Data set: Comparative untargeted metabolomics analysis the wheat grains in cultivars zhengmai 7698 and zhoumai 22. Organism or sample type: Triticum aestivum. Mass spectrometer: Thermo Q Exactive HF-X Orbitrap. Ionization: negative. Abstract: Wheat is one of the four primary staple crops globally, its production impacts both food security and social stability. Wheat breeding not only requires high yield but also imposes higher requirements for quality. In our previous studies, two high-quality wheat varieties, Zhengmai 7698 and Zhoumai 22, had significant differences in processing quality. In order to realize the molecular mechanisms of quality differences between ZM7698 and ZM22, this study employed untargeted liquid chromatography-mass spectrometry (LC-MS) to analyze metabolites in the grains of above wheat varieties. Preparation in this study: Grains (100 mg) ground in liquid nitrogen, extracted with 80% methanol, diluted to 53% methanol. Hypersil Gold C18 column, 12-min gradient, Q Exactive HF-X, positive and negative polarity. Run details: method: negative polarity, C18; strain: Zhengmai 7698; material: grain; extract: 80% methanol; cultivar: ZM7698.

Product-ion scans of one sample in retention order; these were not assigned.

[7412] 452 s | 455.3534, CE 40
strong (>30%): 455.3560 300.9947 112.9844
medium (5-30%): 114.9896 250.9679 435.0136 395.0021 414.9948 334.2299 180.9743 315.1786 205.0158 51.9804 453.1464 67.9927

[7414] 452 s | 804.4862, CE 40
strong (>30%): 281.2488 215.1947 255.2317
medium (5-30%): 300.9854 672.4330 78.9584 124.8668 775.2817

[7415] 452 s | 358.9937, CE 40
strong (>30%): 313.1791 291.1954 215.1842 338.9924 112.9855
medium (5-30%): 290.9900 318.9843 300.9884 291.1629 342.9651 222.9628 154.9741 215.1449 227.8703 85.9640 88.9884

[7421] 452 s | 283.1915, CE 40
strong (>30%): 283.1925 239.2013 216.9884 262.9971
medium (5-30%): 214.9953 166.9934 242.9885 254.9890 223.0027 194.9888 202.9945 176.9957 199.0002 131.8433

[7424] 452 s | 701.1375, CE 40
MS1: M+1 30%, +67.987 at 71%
strong (>30%): 300.9741 301.0163
medium (5-30%): 81.0656 159.8462

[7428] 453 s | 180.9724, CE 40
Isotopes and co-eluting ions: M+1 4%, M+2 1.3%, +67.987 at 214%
strong (>30%): 112.9845
weak (<5%): 101.0231 71.0127 89.0232 59.0126 68.9951 161.0033 166.0282 163.0618 151.0041

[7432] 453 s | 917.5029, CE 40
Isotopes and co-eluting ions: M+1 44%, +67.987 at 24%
strong (>30%): 218.1491
medium (5-30%): 301.0017 841.6688 155.0169 100.1198 159.0829

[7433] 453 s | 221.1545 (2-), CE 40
strong (>30%): 221.1544
medium (5-30%): 154.9916 300.9997
weak (<5%): 200.9996 192.9920 62.5488 206.0240 173.0033 180.9936 104.9954 59.0131 190.9998 200.9815 259.9636 117.2249 87.6119 75.0417 245.5654

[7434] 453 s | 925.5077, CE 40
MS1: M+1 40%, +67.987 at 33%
strong (>30%): 300.9730 301.0157 710.0601
medium (5-30%): 272.9459 636.9869 709.9417 569.2227 287.8102 292.8574 278.8452 284.9950

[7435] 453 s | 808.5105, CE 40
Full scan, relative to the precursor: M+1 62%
strong (>30%): 215.8500 215.8765 300.9887
medium (5-30%): 166.8391 162.1563 503.6989 644.2698 471.7696 78.9577 320.9713

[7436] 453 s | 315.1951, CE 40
strong (>30%): 315.1994 213.8699 110.9747
medium (5-30%): 178.9502 266.9901 150.9546 297.2479 178.9640 278.1158 294.9832 91.0214 300.9753 228.9906 178.9932 95.0499 206.9889 274.9944 177.7948 313.2451
weak (<5%): 234.9825 163.8460 69.9413

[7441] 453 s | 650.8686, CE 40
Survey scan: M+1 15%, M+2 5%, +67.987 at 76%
strong (>30%): 300.9742 174.9572 301.0164
medium (5-30%): 343.1693 104.1425 146.9625 161.0262

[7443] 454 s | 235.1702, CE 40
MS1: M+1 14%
strong (>30%): 235.1702
medium (5-30%): 215.1387 214.9931 166.9253 194.9894 166.9933
weak (<5%): 116.9957 128.9957 59.0129 138.9290 206.9897 186.9996

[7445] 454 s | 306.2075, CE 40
strong (>30%): 306.2075
medium (5-30%): 288.1968 300.9813 102.9553 136.1127 262.2217 174.9565 175.9603 146.9613
weak (<5%): 112.9852 125.0980 265.7593 108.9280 159.0259

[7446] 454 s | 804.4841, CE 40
strong (>30%): 281.2481 300.9979 255.2331
medium (5-30%): 710.1422 744.5722 78.9583 406.0959 399.9700 157.8439 72.9532 510.9578 134.9017 632.3541 71.0626 80.9609

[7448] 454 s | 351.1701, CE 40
strong (>30%): 351.1718 215.2672 290.9921 283.1953 300.9966
medium (5-30%): 310.9996 293.2156 330.9951 202.9941 206.9872 247.0021 66.9709 152.0624 164.8202 96.9594 110.0769 228.0328 164.8365 58.0732 59.9322 94.1228

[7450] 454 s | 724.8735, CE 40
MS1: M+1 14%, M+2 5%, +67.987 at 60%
strong (>30%): 301.0120 300.9681 709.6502
medium (5-30%): 511.3806 112.9857 85.1039 155.1344 326.3170 284.0891 89.9748

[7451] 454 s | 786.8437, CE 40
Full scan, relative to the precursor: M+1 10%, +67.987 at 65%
strong (>30%): 213.8602
medium (5-30%): 300.9724 301.0119 556.6693

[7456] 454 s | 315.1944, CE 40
strong (>30%): 110.9747 214.9519
medium (5-30%): 178.9498 266.9909 178.9647 150.9552 294.9840 297.2474 301.0079 228.9917 95.0499 226.9961 278.1151 274.9966 91.0217 313.2422 247.0007 307.0063 298.6767 206.9895 178.9928 232.9991

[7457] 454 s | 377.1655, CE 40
strong (>30%): 104.9528
medium (5-30%): 240.9357 356.9997 110.9757 340.0834 112.9852 240.9927 301.0046 96.9598 309.2122 290.9915 172.9431 288.9940 316.9901 137.1324 354.2925 313.1823 80.8941 244.9875

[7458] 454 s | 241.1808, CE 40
strong (>30%): 110.9747 104.9528 241.1809 154.9923
medium (5-30%): 220.9831 221.0056 200.9987 225.0281 223.0306 192.9906 59.0128 169.1604 173.0030 180.9922

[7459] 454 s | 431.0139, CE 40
strong (>30%): 158.9779 226.9656 112.9857 130.9843
medium (5-30%): 295.2295 363.2162 301.0077 114.9881 390.9983 410.9969 266.0203 410.9384 147.1653 103.8531 142.9941

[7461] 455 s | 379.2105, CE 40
strong (>30%): 174.9554 146.9603
medium (5-30%): 242.9435 214.9524 118.9651
weak (<5%): 174.9317 160.9758 311.2277 301.0025 174.9767 174.9202 338.9922 310.9349 290.9901

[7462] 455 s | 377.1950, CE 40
strong (>30%): 214.9807 104.9527
medium (5-30%): 240.9337 110.9757 300.9792 340.0876 112.9854 309.1747 357.0042 336.9956 290.9907 240.9919 172.9426 96.9597 313.1832 316.9871 309.2114 211.1627 148.1639

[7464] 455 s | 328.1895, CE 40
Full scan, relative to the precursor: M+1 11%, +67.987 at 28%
strong (>30%): 328.1896 260.2016
medium (5-30%): 300.9978
weak (<5%): 206.8201 74.0238

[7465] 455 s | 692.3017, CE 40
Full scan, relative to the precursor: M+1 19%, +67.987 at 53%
strong (>30%): 216.2759
medium (5-30%): 301.0015 152.9954 300.9674 270.7007 348.3025 453.5297 342.1316 310.3549

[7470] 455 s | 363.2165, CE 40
strong (>30%): 296.2306 159.9795 215.0939
medium (5-30%): 227.9701 215.1364 131.9852 301.0022 158.9791 159.9672 356.9651 159.0029

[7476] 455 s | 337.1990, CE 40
strong (>30%): 269.2128 291.1946
medium (5-30%): 216.2569 132.9798 297.0009 300.9756 276.9926 96.9595 316.9861 266.9884 301.0093 268.9871 116.9959 166.9945 240.9911 268.9551 200.9660
weak (<5%): 58.9573

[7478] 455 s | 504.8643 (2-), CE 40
strong (>30%): 214.0012 279.2328 164.9262
medium (5-30%): 174.9555 300.9055 301.0059 146.9613 300.9675 232.9171 485.0092 242.9435 376.9869 444.9914 344.6887 432.2685 202.4934 136.4937 465.0065 368.8887 299.3349 136.9324 74.1547

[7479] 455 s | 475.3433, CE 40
strong (>30%): 475.3448 215.0226 300.9921 215.0490 161.0256
medium (5-30%): 455.0064 402.1329 435.0107 144.9168 143.1489 282.9136

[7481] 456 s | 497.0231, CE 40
strong (>30%): 271.2279
medium (5-30%): 78.9579 272.2314 224.0688 213.8483 225.2220 112.9842
weak (<5%): 361.2003 155.1437 157.0110 99.0805 168.0428 242.0809 89.0230 213.8080 213.8843 293.2130 301.0012 269.2124 152.9950 161.1517 213.9556

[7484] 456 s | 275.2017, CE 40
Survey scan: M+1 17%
strong (>30%): 275.2018
medium (5-30%): 254.9905
weak (<5%): 206.8987 92.9954 231.2135 214.9953 226.9943 59.0128 234.9804 158.9041 178.9927 143.8948

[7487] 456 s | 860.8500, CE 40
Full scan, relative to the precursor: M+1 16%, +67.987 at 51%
strong (>30%): 301.0094 300.9684 364.4083 349.3462 493.8987 89.0364

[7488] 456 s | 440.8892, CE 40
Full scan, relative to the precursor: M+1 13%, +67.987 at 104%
strong (>30%): 304.9138 174.9553 146.9606 300.9759
medium (5-30%): 301.0174 380.9990 141.1090 103.8992 170.1386

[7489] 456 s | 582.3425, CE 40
strong (>30%): 174.9554 522.3212 146.9598 242.9444 300.9969 297.2441
medium (5-30%): 310.9359 416.7801 341.7439

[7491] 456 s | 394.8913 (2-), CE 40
strong (>30%): 190.9279 146.9377 300.9772 102.9478
medium (5-30%): 62.5531 258.9186 301.0184 375.0048 710.0309 174.9568 334.9966 112.9860 355.0042 453.7858 774.9574 133.6598 743.0128 246.6469 325.1353 388.1844 153.3107 580.6223

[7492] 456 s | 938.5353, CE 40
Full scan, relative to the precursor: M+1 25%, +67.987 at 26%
strong (>30%): 300.9868
medium (5-30%): 786.8166 837.8531 300.9220 320.3593 545.8828 301.0449 121.8873

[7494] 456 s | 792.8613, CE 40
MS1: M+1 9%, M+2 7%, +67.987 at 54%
strong (>30%): 216.2183
medium (5-30%): 301.0034 216.1933 307.9370 305.0000 254.2310

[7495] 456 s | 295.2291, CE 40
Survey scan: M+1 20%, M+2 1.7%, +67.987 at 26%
strong (>30%): 159.9790 278.2238 131.9850
medium (5-30%): 130.9837 115.9897 138.0796 238.3004 148.0533 228.0739

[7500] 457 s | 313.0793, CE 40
strong (>30%): 91.0211 300.9950
medium (5-30%): 176.9616 272.9990 74.9901 252.9910 174.9568 293.0020 226.9971 264.9898 146.9614 295.2278 74.9858

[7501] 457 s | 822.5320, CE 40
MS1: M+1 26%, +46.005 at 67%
strong (>30%): 300.9961
medium (5-30%): 467.9789 209.0553 335.3431 252.8089 95.9486

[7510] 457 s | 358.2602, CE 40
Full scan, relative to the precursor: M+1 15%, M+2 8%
strong (>30%): 300.9705 301.0145
medium (5-30%): 105.9279 197.2424

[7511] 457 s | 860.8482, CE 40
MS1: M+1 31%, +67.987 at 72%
strong (>30%): 300.9913
medium (5-30%): 486.4257 158.9981 130.0233 191.7895 60.9929

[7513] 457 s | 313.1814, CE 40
strong (>30%): 313.1852 91.0208
medium (5-30%): 300.9723 176.9616 252.9933 272.9999 74.9904 301.0159 295.2320 146.9612 174.9560 157.0877 293.0090 264.9896 158.9607 59.0130 143.8517

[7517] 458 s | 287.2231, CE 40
strong (>30%): 287.2232 266.9909 217.1035 218.9836
medium (5-30%): 59.0126 247.0034 226.9960 216.9917 154.9929 206.9893 202.9965 125.0248 178.9935 227.2038 190.9906 116.9955 276.6990 182.9884 169.1605 167.9689 71.9347 233.7364

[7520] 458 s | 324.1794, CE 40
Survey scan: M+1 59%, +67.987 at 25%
strong (>30%): 256.1920 74.0236 216.2258
medium (5-30%): 324.1817 300.9828 257.9146

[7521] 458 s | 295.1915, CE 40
strong (>30%): 158.9778 295.1942 130.9827
medium (5-30%): 277.2206 114.9890 251.2013 226.9691 277.1844 164.9287 254.9899 102.9887 178.9942 141.1288 226.9937 169.1245 274.9955 86.9935 136.9327
weak (<5%): 228.9920 266.9887 197.1195 247.0021

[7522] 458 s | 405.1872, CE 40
strong (>30%): 213.8162
medium (5-30%): 112.9857 300.9749 269.2151 301.0157 364.9864 240.9918 337.2026 324.9933 268.9575 213.7953 345.0028 384.9947 269.2528

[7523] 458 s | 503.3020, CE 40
strong (>30%): 300.9727 301.0124 503.3012 227.1218 319.3961 378.1358 354.1515

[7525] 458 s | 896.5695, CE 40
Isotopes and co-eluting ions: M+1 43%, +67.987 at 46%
strong (>30%): 300.9874 506.3406
medium (5-30%): 506.1513 710.2501 90.8595 591.7662 94.9380

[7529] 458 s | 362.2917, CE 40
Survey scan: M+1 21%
strong (>30%): 294.2158 300.9791 158.9776 130.9837 226.9673
medium (5-30%): 276.2073 301.0214 316.2025 274.0421 247.8047 91.0932

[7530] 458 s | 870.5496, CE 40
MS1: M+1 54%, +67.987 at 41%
strong (>30%): 300.9977 711.0746 459.4268 628.9365 73.8790 444.7399

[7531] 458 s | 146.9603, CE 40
strong (>30%): 118.9664 62.3928
medium (5-30%): 74.2073 69.2557 55.8266 52.6620 54.7090

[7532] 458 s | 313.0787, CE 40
strong (>30%): 91.0209 176.9608 216.2551 252.9926
medium (5-30%): 300.9841 174.9564 264.9888 146.9614 292.9847 157.0871 74.9898 273.0003 178.9944 244.9855 148.9660 295.2320 171.1045 59.0131 160.1650 221.0892 71.0126 77.8929

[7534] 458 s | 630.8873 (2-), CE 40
strong (>30%): 214.0206
medium (5-30%): 301.0062 152.9957 347.6703 324.4626 561.1434 204.5155 153.0377 113.0038

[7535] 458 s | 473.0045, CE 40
strong (>30%): 472.9999 215.2567 300.9958 112.9856 433.0057 455.3238 379.2730
medium (5-30%): 158.9915 324.8768 453.0018 269.2164 109.0658 159.0054 152.0495 100.1178

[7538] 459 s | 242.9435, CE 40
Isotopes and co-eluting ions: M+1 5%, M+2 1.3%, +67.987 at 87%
strong (>30%): 174.9555 146.9603
medium (5-30%): 118.9652
weak (<5%): 197.1907 160.9763 169.1590 155.1428 71.0492 175.0014 174.9191

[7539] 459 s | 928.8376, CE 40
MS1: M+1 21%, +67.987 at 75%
strong (>30%): 214.8926 214.9180
medium (5-30%): 301.0047 835.3653 269.0168 113.0984 81.9694

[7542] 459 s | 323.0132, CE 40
strong (>30%): 300.9790 302.9921 199.0016 255.1997 262.9960
medium (5-30%): 254.9875 216.9913 282.9818 78.9585 229.0257 303.8813

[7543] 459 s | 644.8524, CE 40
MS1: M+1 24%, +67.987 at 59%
strong (>30%): 215.9683
medium (5-30%): 300.9942 52.9470 83.0771 104.9949

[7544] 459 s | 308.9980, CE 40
strong (>30%): 104.9528 96.9591
medium (5-30%): 308.9972 110.9759 204.9913 268.9882 288.9937 112.9858 240.9344 240.9910 291.2004 172.9420 178.9504 174.9578 224.9985 265.2198 209.1216
weak (<5%): 79.9571 206.8399 200.9992 228.9938 240.1960

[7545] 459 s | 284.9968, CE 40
strong (>30%): 148.9568 264.9943 284.9965 120.9608 244.9875 216.9919
medium (5-30%): 216.9472 78.9584 178.9941 223.2092 267.2000 59.0130 217.0140

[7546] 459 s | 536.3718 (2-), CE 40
strong (>30%): 339.3271 213.9425 536.3757
medium (5-30%): 300.9959 213.9683 196.0398 112.9853 78.9580 214.0517 1055.6780 94.8225 136.6180 445.5346 107.1510 573.3986
